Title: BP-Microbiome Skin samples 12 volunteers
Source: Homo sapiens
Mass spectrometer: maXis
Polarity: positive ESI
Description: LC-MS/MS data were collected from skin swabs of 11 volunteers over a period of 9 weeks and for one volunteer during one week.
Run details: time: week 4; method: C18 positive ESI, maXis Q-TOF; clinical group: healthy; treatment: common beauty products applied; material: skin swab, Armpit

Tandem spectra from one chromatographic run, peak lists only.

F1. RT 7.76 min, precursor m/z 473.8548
81.0316 32
89.0608 11
90.9789 12
99.0805 38
100.0849 11
101.0969 25
115.0742 15
117.0902 100
157.1223 92
158.1237 21
159.1355 17
175.1320 38
177.1171 20
193.1461 11
206.1368 21
215.1639 26
233.1749 24
234.1767 11
253.1860 11
273.2079 20
282.7078 13
291.2127 15
349.2621 12
398.2440 12
429.2787 12
437.2891 17
437.7923 12
471.3245 16

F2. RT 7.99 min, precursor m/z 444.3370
77.0624 2
87.0440 3
97.1016 2
99.0796 9
101.0962 6
102.0996 3
108.0850 4
115.0756 6
115.1117 37
116.1169 5
116.8590 3
117.0908 100
118.0949 7
157.1211 2
166.1307 2
173.1132 3
173.1536 23
174.1560 4
175.1329 53
176.1365 6
193.1427 2
231.1942 3
233.1737 21
234.1770 5
291.2145 7
349.2555 6
367.2694 3
425.3091 4

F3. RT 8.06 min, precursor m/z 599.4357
87.0426 55
101.0958 48
113.0864 58
114.9330 38
117.0904 51
145.1228 47
158.9610 45
175.1307 100
191.0798 49
214.0875 65
231.2203 40
233.1694 43
279.2292 39
290.8883 52
320.7373 55
365.1092 44
367.2851 60
423.3176 60
466.3123 55
466.8190 58
492.8696 39
505.7644 69
526.4880 61
532.4113 42
542.3974 41
578.5071 40
593.3998 43
599.4368 39

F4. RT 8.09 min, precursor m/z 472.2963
101.0965 34
107.0862 18
115.1113 55
116.1208 18
117.0904 19
118.0978 18
148.9723 16
163.0064 18
172.1095 16
173.1540 33
174.0738 19
175.1333 16
175.1517 16
207.0148 17
209.0288 28
231.1964 48
232.1066 16
232.2095 21
233.0615 22
251.0553 21
289.0920 23
289.2325 22
309.0952 18
310.0931 17
347.2909 16
369.2570 18
465.3637 17
472.2977 100

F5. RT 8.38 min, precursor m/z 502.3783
99.0852 3
101.0956 12
108.0863 6
108.1132 3
115.0741 14
115.1117 56
116.1135 5
116.9180 3
117.0911 100
118.0953 8
145.1052 3
157.1183 4
159.1387 6
166.9899 3
173.1537 52
174.1554 6
175.1336 49
176.1349 4
231.1562 6
231.1939 9
233.1735 27
234.1788 6
251.1862 5
291.2160 12
349.2597 6
407.2951 5
425.3134 4
465.3312 7

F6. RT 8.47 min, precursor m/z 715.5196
87.0481 34
101.0938 24
117.0907 100
118.0915 37
133.0841 26
157.1043 25
175.1294 57
184.9958 26
186.1196 30
231.2022 37
233.1811 45
234.1844 36
244.1709 29
251.1848 28
291.2222 26
319.9156 29
320.2321 28
332.2128 32
371.2273 30
389.2469 30
396.4216 25
407.2963 24
482.3829 31
505.3438 24
505.3506 39
640.2543 26
659.4854 30
715.5222 24

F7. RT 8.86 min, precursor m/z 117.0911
76.0397 100

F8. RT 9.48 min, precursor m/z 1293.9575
101.0977 15
108.9664 9
115.0779 8
115.1121 30
116.1112 10
117.0889 33
173.1542 100
174.1584 9
175.1354 20
191.1638 9
231.1953 44
233.1744 9
242.0599 9
249.2078 16
289.2371 29
289.2766 9
347.2845 24
405.3228 19
406.3297 9
407.3418 10
423.3583 15
481.3742 9
521.3688 9
675.9478 9
943.7125 8
989.7123 8
1005.7300 8
1293.9572 56

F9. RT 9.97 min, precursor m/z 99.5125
78.9303 15
78.9974 17
87.0025 16
88.0050 70
88.0235 13
88.9520 13
89.0009 42
91.0112 12
92.0047 14
97.0104 100
98.0078 33

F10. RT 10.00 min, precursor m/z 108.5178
77.0049 14
81.9415 18
87.0040 100
92.0172 15
95.9659 5
97.0145 19
98.0137 19
98.8717 4
99.1031 6
99.9499 21
100.0930 11
106.0583 5

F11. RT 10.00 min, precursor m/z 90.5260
78.0042 18
78.9975 23
79.0159 38
83.9693 21
87.0047 100
87.8773 8
87.9836 22
88.0032 92
88.0246 63
89.0109 19

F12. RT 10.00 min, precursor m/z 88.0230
77.9985 27
82.9949 19
85.0053 25
86.0067 100

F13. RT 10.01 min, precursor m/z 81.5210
79.0176 100
